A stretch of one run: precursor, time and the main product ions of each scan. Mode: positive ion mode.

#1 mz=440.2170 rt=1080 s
dominant [>30%]: 392.1520 / 422.1981 / 394.1340 / 393.0850. intermediate [10-30%]: 421.3430 / 309.1331 / 423.1520 / 395.1411. minor [<10%]: 327.1081 / 346.1561 / 310.1391 / 353.2561 / 281.1190 / 261.0681.

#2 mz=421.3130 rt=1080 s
dominant [>30%]: 392.1051 / 403.2901. intermediate [10-30%]: 291.1301 / 335.2041 / 376.1071 / 394.1251 / 393.1400 / 404.2040 / 253.0641 / 309.1421. minor [<10%]: 279.1781 / 281.0960 / 365.2220 / 379.3910 / 295.2081 / 271.1711 / 147.1590 / 323.3571 / 311.1710 / 345.8611 / 185.0571 / 145.1191 / 346.9581 / 142.9991 / 336.3371 / 161.1790 / 211.0960 / 269.1571.

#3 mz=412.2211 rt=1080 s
dominant [>30%]: 394.1741 / 326.1010 / 395.1571. intermediate [10-30%]: 327.1051 / 343.1071 / 393.1400 / 309.0350. minor [<10%]: 365.1660 / 298.1581 / 306.1410 / 396.2101 / 385.0410 / 328.2101 / 344.1060 / 366.2141 / 323.8480 / 324.9510 / 313.3840 / 377.0201.

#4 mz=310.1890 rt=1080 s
dominant [>30%]: 239.0871 / 292.1550. intermediate [10-30%]: 240.0400 / 257.0190 / 266.1021 / 293.1060. minor [<10%]: 211.1600 / 225.0841 / 267.0970 / 238.1961 / 257.9900.

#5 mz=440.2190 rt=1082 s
dominant [>30%]: 392.1811 / 422.1430 / 394.2000. intermediate [10-30%]: 393.1900 / 309.0670 / 423.1350 / 421.2910. minor [<10%]: 395.1880 / 327.1081 / 346.1690 / 310.0641 / 261.0301 / 353.2401.

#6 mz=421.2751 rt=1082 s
dominant [>30%]: 392.1671 / 291.0181. intermediate [10-30%]: 376.0881 / 403.3400 / 309.1530. minor [<10%]: 404.2170 / 263.1140 / 393.2201 / 335.2010 / 394.0970 / 261.0070 / 281.2361 / 346.2721 / 211.0691 / 379.2860 / 365.2230 / 227.1321 / 213.1471 / 253.1931 / 215.2410 / 189.0050 / 294.1021 / 334.2991 / 297.0961 / 291.9951 / 283.2780 / 149.1130.

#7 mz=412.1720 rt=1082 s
dominant [>30%]: 394.1571 / 326.0531. intermediate [10-30%]: 395.1571 / 327.1100. minor [<10%]: 342.7951 / 393.1200 / 322.0750 / 306.0981 / 309.0791 / 384.1051 / 351.7691 / 343.8990 / 366.0961 / 396.7310 / 323.9270.

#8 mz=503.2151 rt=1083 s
dominant [>30%]: 485.2251 / 484.2440 / 475.2001 / 474.1741. intermediate [10-30%]: 459.1920 / 467.2861 / 389.9160 / 415.1001 / 456.1811 / 486.1750 / 457.2001 / 440.1761 / 177.0771 / 458.0530. minor [<10%]: 471.1801 / 427.2821 / 455.2001 / 473.2171 / 371.1920 / 414.2261 / 423.1880 / 387.1920 / 281.0500 / 347.3031 / 438.1781 / 309.2440 / 397.1091 / 353.2131.

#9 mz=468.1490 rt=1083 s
dominant [>30%]: 450.1950. intermediate [10-30%]: 449.3170 / 451.1701 / 310.0500 / 379.1671. minor [<10%]: 432.1970 / 422.1740 / 440.1560 / 421.2601 / 423.1471 / 431.2931 / 441.1640 / 439.3311 / 420.1831 / 347.1420 / 414.2220 / 380.1080 / 337.1371 / 311.1790 / 292.1931 / 368.2371 / 329.1770 / 320.1500 / 433.1811.

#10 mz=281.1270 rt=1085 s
dominant [>30%]: 119.0651 / 263.0360 / 97.0931. intermediate [10-30%]: 127.0551 / 233.0341 / 145.0310 / 137.1791 / 215.0551. minor [<10%]: 245.1021 / 109.0580 / 263.7851 / 262.3271 / 91.0600 / 220.9770.

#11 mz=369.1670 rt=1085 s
dominant [>30%]: 341.0980 / 351.1951 / 350.2901 / 352.1501 / 249.0350 / 323.1470 / 324.1821. intermediate [10-30%]: 333.2480 / 342.1420 / 327.0771 / 105.0281 / 322.1160 / 340.1111 / 325.1611 / 326.1010 / 203.1590 / 229.1641 / 320.3031 / 257.0390 / 295.1941 / 161.0991 / 263.0651 / 193.2091 / 243.2280 / 283.1711. minor [<10%]: 306.1021 / 156.9840 / 210.9450.

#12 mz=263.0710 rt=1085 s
dominant [>30%]: 245.1081 / 233.1001 / 119.0811. intermediate [10-30%]: 127.1661. minor [<10%]: 108.9741 / 246.1320 / 233.7980 / 137.0540.

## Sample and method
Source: Trichophyton erinacei
MS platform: Orbitrap Fusion
Sample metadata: material: culture broth extract; strain: IMI 101051; extract: HP-20 resin, acetone eluate; medium: Sabouraud dextrose broth
Data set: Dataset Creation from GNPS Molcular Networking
